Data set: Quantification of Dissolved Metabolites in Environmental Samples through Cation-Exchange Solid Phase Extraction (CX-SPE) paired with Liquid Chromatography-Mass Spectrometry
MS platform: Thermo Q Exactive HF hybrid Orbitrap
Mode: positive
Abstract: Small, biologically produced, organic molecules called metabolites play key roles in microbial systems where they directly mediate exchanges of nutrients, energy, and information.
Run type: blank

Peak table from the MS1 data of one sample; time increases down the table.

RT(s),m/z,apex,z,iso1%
135,120.081,5.6e4,-,-
135,237.123,5.6e4,-,-
135,238.144,5.6e4,-,-
135,292.154,5.4e4,-,-
135,242.175,5.4e4,-,-
135,252.123,5.2e4,-,-
135,254.139,5.2e4,-,-
135,167.082,5.1e4,-,-
135,185.129,5.1e4,-,-
135,185.117,5.0e4,-,-
135,209.129,4.9e4,-,-
135,201.124,4.7e4,-,-
135,216.123,4.7e4,-,-
135,406.189,4.7e4,-,-
135,278.139,4.6e4,-,-
135,108.081,4.5e4,-,-
135,207.065,4.2e4,-,-
135,243.134,4.1e4,-,-
135,235.108,3.9e4,-,-
135,266.139,3.8e4,-,-
135,264.123,3.8e4,-,-
135,217.155,3.6e4,-,-
135,215.139,3.6e4,-,-
135,153.077,3.6e4,-,-
135,299.160,3.6e4,-,-
135,261.122,3.5e4,-,-
135,223.144,3.3e4,-,-
135,207.113,3.3e4,-,-
136,182.081,1.2e5,-,-
136,198.113,1.1e5,-,-
136,176.071,1.0e5,-,-
136,88.040,9.1e4,-,-
136,220.097,9.1e4,-,-
136,164.071,8.3e4,-,-
136,106.066,8.0e4,-,-
136,253.155,7.6e4,-,-
136,169.097,7.2e4,-,-
136,249.124,6.9e4,-,-
136,202.180,6.7e4,-,-
136,145.097,6.3e4,-,-
136,202.108,6.2e4,-,-
136,141.102,6.2e4,-,-
136,247.166,6.1e4,-,-
136,224.092,6.1e4,-,-
136,218.081,5.7e4,-,-
136,223.108,5.6e4,-,-
136,189.066,5.6e4,-,-
136,183.113,5.5e4,-,-
136,150.076,5.5e4,-,-
136,225.123,5.5e4,-,-
136,244.155,5.4e4,-,-
136,242.139,5.0e4,-,-
136,281.150,5.0e4,-,-
136,187.050,4.9e4,-,-
136,439.121,4.8e4,-,-
136,186.092,4.6e4,-,-
136,153.066,4.5e4,-,-
136,232.155,4.3e4,-,-
136,167.118,4.3e4,-,-
136,149.071,4.0e4,-,-
136,250.107,4.0e4,-,-
136,149.060,3.9e4,-,-
136,155.082,3.7e4,-,-
136,134.060,3.6e4,-,-
136,315.158,3.4e4,-,-
136,245.150,2.9e4,-,-
136,251.139,2.8e4,-,-
137,233.186,1.1e5,-,-
137,190.050,9.7e4,-,-
137,163.098,9.1e4,-,-
137,192.096,9.0e4,-,-
137,315.191,6.9e4,-,-
137,394.190,6.2e4,-,-
137,82.066,5.9e4,-,-
137,157.097,5.8e4,-,-
137,315.301,4.4e4,-,-
137,84.045,2.9e4,-,-
138,190.108,1.1e5,-,-
138,505.222,7.2e4,-,-
138,198.124,6.5e4,-,-
138,168.113,3.6e4,-,-
138,506.206,4.4e4,-,-
138,329.280,3.7e4,-,-
138,121.029,1.9e4,-,-
139,336.148,8.4e4,-,-
139,156.077,4.0e4,-,-
139,84.081,3.7e4,-,-
139,382.201,3.3e4,-,-
139,245.113,2.9e4,-,-
139,261.160,2.5e4,-,-
139,288.144,1.7e4,-,-
140,578.275,6.0e4,-,-
140,102.067,2.7e4,-,-
140,102.055,2.1e4,-,-
140,108.056,2.1e4,-,-
140,506.225,2.1e4,-,-
140,273.147,1.9e4,-,-
141,422.184,8.4e4,-,-
141,119.061,5.3e4,-,-
141,550.709,4.0e4,-,-
141,126.078,3.8e4,-,-
142,193.095,6.8e4,-,-
142,438.180,4.8e4,-,-
142,396.169,4.1e4,-,-
142,613.246,3.1e4,-,-
142,179.064,2.4e4,-,-
143,131.163,2.7e4,-,-
143,100.087,2.4e4,-,-
143,138.969,2.0e4,-,-
143,144.081,1.8e4,-,-
144,160.097,1.1e5,-,-
144,656.253,1.1e5,-,-
144,258.170,9.0e4,-,-
144,230.248,6.7e4,-,-
144,272.144,6.6e4,-,-
144,282.030,6.3e4,-,-
144,461.139,6.2e4,-,-
144,294.033,3.8e4,-,-
144,340.123,3.6e4,-,-
144,445.667,3.4e4,-,-
144,115.123,2.8e4,-,-
144,96.058,2.7e4,-,-
144,439.211,2.7e4,-,-
144,139.098,2.7e4,-,-
144,150.113,2.7e4,-,-
144,244.118,2.5e4,-,-
144,113.084,1.8e4,-,-
144,251.985,1.8e4,-,-
144,115.076,1.5e4,-,-
145,166.975,6.5e4,-,-
145,615.262,5.4e4,-,-
145,140.118,2.9e4,-,-
145,391.190,2.8e4,-,-
145,298.176,2.3e4,-,-
145,194.129,2.1e4,-,-
145,217.089,2.0e4,-,-
145,146.081,1.9e4,-,-
146,474.145,3.6e4,-,-
146,452.322,2.3e4,-,-
146,453.190,2.0e4,-,-
146,197.071,1.9e4,-,-
146,103.095,1.9e4,-,-
147,280.121,3.9e4,-,-
147,236.082,3.0e4,-,-
147,216.095,2.8e4,-,-
147,246.134,2.3e4,-,-
147,237.123,1.8e4,-,-
148,139.988,2.9e4,-,-
149,657.255,2.3e4,-,-
149,189.066,2.1e4,-,-
149,110.080,2.1e4,-,-
149,78.956,2.0e4,-,-
149,88.022,1.8e4,-,-
149,245.150,1.6e4,-,-
150,371.092,3.3e4,-,-
150,114.067,2.9e4,-,-
150,524.216,2.7e4,-,-
150,134.118,2.4e4,-,-
150,141.114,2.2e4,-,-
151,503.124,7.2e4,1,33
151,136.022,6.4e4,-,-
151,203.139,2.8e4,-,-
151,224.100,2.5e4,-,-
151,579.688,2.1e4,-,-
151,369.102,2.1e4,-,-
152,212.033,1.2e5,-,-
152,256.059,5.8e4,-,-
152,245.079,2.0e4,-,-
152,107.086,2.0e4,-,-
152,164.107,1.7e4,-,-
152,134.097,1.7e4,-,-
152,225.123,1.8e4,-,-
153,158.081,5.5e4,-,-
153,141.066,2.8e4,-,-
153,211.293,2.6e4,-,-
153,212.901,2.5e4,-,-
153,279.159,2.4e4,-,-
153,304.176,1.9e4,-,-
153,135.067,1.7e4,-,-
153,167.118,1.7e4,-,-
153,85.040,1.6e4,-,-
154,339.621,9.1e4,-,-
154,155.087,3.0e4,-,-
154,102.055,2.3e4,-,-
154,114.055,2.1e4,-,-
155,173.079,7.8e4,-,-
155,195.088,3.0e4,-,-
155,399.347,2.4e4,-,-
155,86.097,2.1e4,-,-
155,308.197,1.5e4,-,-
156,128.071,6.2e4,-,-
156,216.066,2.7e4,-,-
156,352.047,2.1e4,-,-
156,194.129,1.9e4,-,-
156,156.066,1.5e4,-,-
157,130.061,2.5e4,-,-
157,144.928,2.3e4,-,-
157,512.504,2.3e4,-,-
157,137.082,2.0e4,-,-
157,94.053,1.8e4,-,-
157,164.093,1.8e4,-,-
158,182.190,1.6e4,-,-
159,202.180,7.4e4,-,-
159,242.285,1.8e4,-,-
159,178.986,1.7e4,-,-
159,140.144,1.6e4,-,-
160,467.147,3.7e4,-,-
160,272.103,1.7e4,-,-
160,170.129,1.6e4,-,-
161,136.971,2.6e4,-,-
161,403.234,2.1e4,-,-
161,67.030,2.1e4,-,-
161,524.217,1.8e4,-,-
162,506.039,2.7e4,-,-
162,299.160,2.4e4,-,-
162,220.170,2.0e4,-,-
162,406.204,1.8e4,-,-
162,452.322,1.7e4,-,-
162,211.108,1.6e4,-,-
163,292.036,1.0e5,-,-
163,146.060,7.5e4,-,-
163,252.049,3.4e4,-,-
163,540.535,2.6e4,-,-
163,179.126,2.2e4,-,-
163,421.234,2.0e4,-,-
163,251.985,1.9e4,-,-
163,135.102,1.7e4,-,-
163,146.081,1.7e4,-,-
164,313.996,4.8e4,-,-
164,208.170,2.7e4,-,-
164,313.144,2.2e4,-,-
164,152.107,2.0e4,-,-
164,312.041,1.9e4,-,-
164,167.118,1.9e4,-,-
164,163.123,1.9e4,-,-
164,235.075,1.5e4,-,-
165,209.102,2.7e4,-,-
165,484.058,2.4e4,-,-
165,406.057,1.6e4,-,-
165,416.373,1.6e4,-,-
166,121.029,2.4e4,-,-
166,255.207,1.9e4,-,-
166,398.265,1.7e4,-,-
167,214.050,3.6e4,-,-
167,244.118,1.6e4,-,-
168,108.056,2.0e4,-,-
169,101.108,3.3e4,-,-
169,366.211,2.9e4,-,-
169,93.034,2.8e4,-,-
169,179.118,2.0e4,-,-
170,418.019,6.4e4,-,-
170,429.279,6.2e4,-,-
170,226.971,4.1e4,-,-
170,771.075,2.5e4,-,-
170,272.103,2.2e4,-,-
170,217.107,2.1e4,-,-
170,209.129,2.0e4,-,-
170,234.185,1.9e4,-,-
171,180.989,8.8e4,-,-
171,456.885,4.4e4,-,-
171,297.049,3.7e4,-,-
171,145.979,3.7e4,-,-
171,207.926,3.0e4,-,-
171,666.002,2.5e4,-,-
171,179.064,2.3e4,-,-
171,334.034,2.3e4,-,-
171,358.234,2.2e4,-,-
171,215.103,1.9e4,-,-
172,151.012,9.6e4,-,-
172,176.034,9.5e4,-,-
172,357.967,8.6e4,-,-
172,466.991,8.6e4,-,-
172,237.946,7.5e4,-,-
172,680.995,7.4e4,-,-
172,586.138,7.1e4,-,-
172,194.886,7.0e4,-,-
172,191.018,6.5e4,-,-
172,544.960,6.0e4,-,-
172,105.954,5.7e4,-,-
172,591.853,5.6e4,-,-
172,620.944,5.5e4,-,-
172,221.897,5.1e4,-,-
172,589.855,4.7e4,-,-
172,555.924,4.2e4,-,-
172,288.916,3.9e4,-,-
172,294.979,3.6e4,-,-
172,303.945,3.5e4,-,-
172,245.091,3.0e4,-,-
172,122.043,2.9e4,-,-
172,446.866,2.8e4,-,-
172,318.301,2.7e4,-,-
172,593.851,2.6e4,-,-
172,113.060,2.4e4,-,-
172,316.176,2.4e4,-,-
172,134.097,2.3e4,-,-
172,207.124,2.3e4,-,-
172,229.199,2.3e4,-,-
172,109.102,2.0e4,-,-
172,167.118,2.0e4,-,-
173,279.951,1.1e5,-,-
173,398.994,1.1e5,-,-
173,397.032,1.1e5,-,-
173,416.020,1.0e5,-,-
173,464.993,9.9e4,-,-
173,277.952,9.8e4,-,-
173,384.978,9.1e4,-,-
173,93.045,8.3e4,-,-
173,504.918,8.1e4,-,-
173,152.949,7.7e4,-,-
173,173.071,7.6e4,-,-
173,443.032,7.1e4,-,-
173,192.888,6.4e4,-,-
173,358.899,6.3e4,-,-
173,546.958,6.2e4,-,-
173,239.945,6.0e4,-,-
173,400.992,6.0e4,-,-
173,315.043,5.8e4,-,-
173,219.899,5.7e4,-,-
173,271.964,5.6e4,-,-
173,475.910,5.2e4,-,-
173,312.276,5.1e4,-,-
173,121.966,4.9e4,-,-
173,368.883,4.9e4,-,-
173,359.966,4.9e4,-,-
173,458.883,4.4e4,-,-
173,209.915,4.2e4,-,-
173,296.977,4.0e4,-,-
173,459.896,4.0e4,-,-
173,445.030,3.8e4,-,-
173,430.805,3.8e4,-,-
173,386.977,3.7e4,-,-
173,305.943,3.7e4,-,-
173,356.900,3.6e4,-,-
173,473.912,3.5e4,-,-
173,317.042,3.5e4,-,-
173,486.907,3.4e4,-,-
173,286.918,3.4e4,-,-
173,154.947,3.3e4,-,-
173,415.777,3.2e4,-,-
173,211.913,3.2e4,-,-
173,488.905,3.1e4,-,-
173,206.046,3.0e4,-,-
173,126.086,2.9e4,-,-
173,312.910,2.7e4,-,-
173,120.983,2.5e4,-,-
173,663.454,2.3e4,-,-
173,150.091,2.2e4,-,-
174,608.120,5.4e4,-,-
174,339.921,4.7e4,-,-
174,140.071,4.1e4,-,-
174,461.894,3.5e4,-,-
174,227.278,2.3e4,-,-
174,202.108,1.7e4,-,-
175,198.149,2.4e4,-,-
175,130.967,2.4e4,-,-
175,108.056,2.1e4,-,-
175,708.512,2.1e4,-,-
175,246.134,1.9e4,-,-
176,232.062,2.5e4,-,-
177,143.118,2.3e4,-,-
177,89.060,2.1e4,-,-
177,506.206,1.8e4,-,-
178,131.090,3.2e4,-,-
178,512.504,3.0e4,-,-
178,178.986,2.3e4,-,-
178,281.150,1.7e4,-,-
179,168.096,2.2e4,-,-
180,94.053,1.8e4,-,-
180,445.383,5.2e4,-,-
180,183.113,2.5e4,-,-
180,158.118,2.1e4,-,-
182,238.097,7.7e4,-,-
182,165.955,2.5e4,-,-
182,345.181,2.1e4,-,-
182,141.102,1.9e4,-,-
182,218.211,1.8e4,-,-
182,95.050,1.8e4,-,-
183,288.144,2.6e4,-,-
183,198.112,2.2e4,-,-
183,220.169,1.9e4,-,-
183,371.327,1.9e4,-,-
183,137.082,1.6e4,-,-
185,195.088,2.9e4,-,-
185,247.166,2.2e4,-,-
185,291.106,2.0e4,-,-
185,200.128,1.8e4,-,-
185,182.190,1.7e4,-,-
186,131.076,7.9e4,-,-
186,283.107,2.5e4,-,-
186,315.158,2.1e4,-,-
186,173.092,2.1e4,-,-
186,252.138,2.0e4,-,-
186,184.097,2.0e4,-,-
186,194.129,1.8e4,-,-
187,148.097,5.0e4,-,-
187,407.050,3.1e4,-,-
187,251.055,2.4e4,-,-
187,484.058,2.3e4,-,-
187,136.971,2.3e4,-,-
187,340.122,2.1e4,-,-
